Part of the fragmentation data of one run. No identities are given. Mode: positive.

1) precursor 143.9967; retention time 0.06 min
56.965 3
78.997 3
84.960 100
97.008 16
98.096 3
102.013 4
102.970 22
120.023 45
120.981 10
122.019 44

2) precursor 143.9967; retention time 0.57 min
56.965 3
78.997 3
84.960 100
97.007 21
102.013 4
102.948 3
102.970 24
120.023 63
120.981 10
121.027 3
121.966 3
122.019 55

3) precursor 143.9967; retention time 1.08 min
78.997 3
84.960 100
97.008 21
102.013 3
102.970 26
120.023 57
120.981 12
122.019 57

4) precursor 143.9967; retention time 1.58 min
78.997 5
84.960 100
97.008 21
102.013 3
102.970 26
120.023 58
120.981 11
122.019 55

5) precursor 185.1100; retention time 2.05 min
64.052 4
84.960 100
93.037 7
102.970 27
120.965 12
143.997 24
162.007 12
163.115 8
174.136 6

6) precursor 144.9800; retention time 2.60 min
62.929 18
103.955 11
121.966 100
144.982 5

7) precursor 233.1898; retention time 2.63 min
90.903 3
137.132 5
150.935 43
151.936 4
168.946 100
169.947 7
191.103 5
233.190 40

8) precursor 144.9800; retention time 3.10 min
62.929 24
103.956 11
121.966 100
144.982 4

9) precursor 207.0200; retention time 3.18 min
90.087 2
105.892 2
115.964 100
116.972 5
133.974 38
156.991 2
159.833 2
165.990 4
171.972 2
184.001 13

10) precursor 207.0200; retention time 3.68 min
115.964 100
116.972 6
133.975 32
156.991 6
165.991 8
184.001 13

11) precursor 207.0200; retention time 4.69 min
115.964 100
116.972 5
133.974 37
156.990 5
165.990 6
184.001 12

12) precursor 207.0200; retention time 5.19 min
115.964 100
116.972 7
133.974 39
156.990 6
165.991 6
184.001 12

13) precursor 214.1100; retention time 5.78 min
90.903 12
129.047 8
131.930 41
145.043 10
149.940 100
150.943 2
167.951 6
172.957 6
173.082 4
195.131 5
197.110 5
214.111 31

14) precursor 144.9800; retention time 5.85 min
62.929 20
103.955 12
121.966 100
144.982 3

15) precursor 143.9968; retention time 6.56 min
56.965 2
60.958 5
62.929 4
78.997 5
79.018 6
84.960 81
88.023 5
97.008 25
102.013 3
102.970 21
120.024 44
120.965 6
120.981 11
121.966 24
122.019 100

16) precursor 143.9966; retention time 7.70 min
78.997 3
84.960 100
97.007 22
102.013 3
102.970 23
120.023 56
120.981 11
122.019 54

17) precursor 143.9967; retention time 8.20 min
78.997 4
84.960 100
97.008 22
102.013 3
102.970 25
120.023 57
120.981 9
121.966 3
122.019 53

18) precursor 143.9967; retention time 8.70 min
56.965 3
78.997 3
84.960 100
97.007 22
102.013 4
102.970 23
120.023 52
120.981 13
122.019 47

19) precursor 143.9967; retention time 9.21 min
78.997 3
84.960 100
97.008 21
102.013 4
102.970 23
120.023 62
120.981 13
121.027 3
121.966 3
122.019 61

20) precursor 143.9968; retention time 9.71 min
78.997 5
84.960 100
97.008 23
102.013 4
102.970 24
120.024 54
120.981 10
121.966 4
122.019 56

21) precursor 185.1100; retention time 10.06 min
60.958 6
84.960 100
93.037 6
102.970 24
120.965 7
120.981 7
143.997 18
162.007 19
165.935 5
166.790 5
181.842 5

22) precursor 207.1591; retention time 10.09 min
84.960 100
102.970 21
115.964 3
120.981 10
125.986 10
143.997 44
149.059 3
162.008 3
165.114 3
166.098 3

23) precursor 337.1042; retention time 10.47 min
64.978 2
83.918 2
111.081 3
337.104 100

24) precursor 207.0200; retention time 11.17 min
115.964 100
116.971 2
133.974 44
156.991 4
165.991 4
184.001 16

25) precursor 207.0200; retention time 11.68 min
115.964 100
116.972 5
133.974 32
156.991 4
165.991 6
184.001 11

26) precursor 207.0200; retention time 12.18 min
115.964 100
116.972 6
133.974 38
156.990 4
165.991 7
184.001 13

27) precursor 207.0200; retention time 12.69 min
115.964 100
116.972 6
133.975 39
156.991 4
165.990 7
184.001 11

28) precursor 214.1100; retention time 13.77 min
90.903 12
129.048 5
131.930 42
145.043 7
149.940 100
167.951 7
172.956 8
173.083 2
179.099 2
195.130 3
197.110 2
214.110 43

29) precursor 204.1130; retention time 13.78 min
72.937 8
90.948 3
112.967 4
113.964 100
131.974 49
154.990 7
162.103 3
163.098 2
187.097 2
204.113 11

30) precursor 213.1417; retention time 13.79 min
90.903 11
129.048 18
131.027 3
131.930 38
145.043 29
148.944 4
149.940 100
167.951 7
172.087 4
172.956 5
179.100 6
195.131 17
197.110 8
213.141 70

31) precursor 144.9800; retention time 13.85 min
62.929 22
103.955 11
121.966 100
144.982 4

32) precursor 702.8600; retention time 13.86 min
90.976 58
97.903 3
158.964 68
226.951 100
237.245 4
362.923 5
416.239 4
658.425 4

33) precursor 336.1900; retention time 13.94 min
59.912 2
114.952 3
124.087 6
213.113 30
218.869 6
254.141 11
336.193 100

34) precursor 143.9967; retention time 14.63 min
56.965 3
60.958 5
62.929 5
78.997 5
79.018 4
84.960 100
97.007 26
98.096 3
102.013 5
102.970 26
120.023 59
120.965 4
120.981 12
121.966 20
122.019 99

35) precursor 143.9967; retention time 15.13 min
78.997 3
84.960 100
97.007 15
102.948 3
102.970 24
120.023 41
120.981 12
121.966 3
122.019 49

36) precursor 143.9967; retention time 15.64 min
78.997 3
84.960 100
97.008 20
102.013 3
102.970 23
120.023 51
120.981 13
122.019 53

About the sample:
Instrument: Q Exactive
Sample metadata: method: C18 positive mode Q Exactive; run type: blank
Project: ONR Primary - Human-Plasma
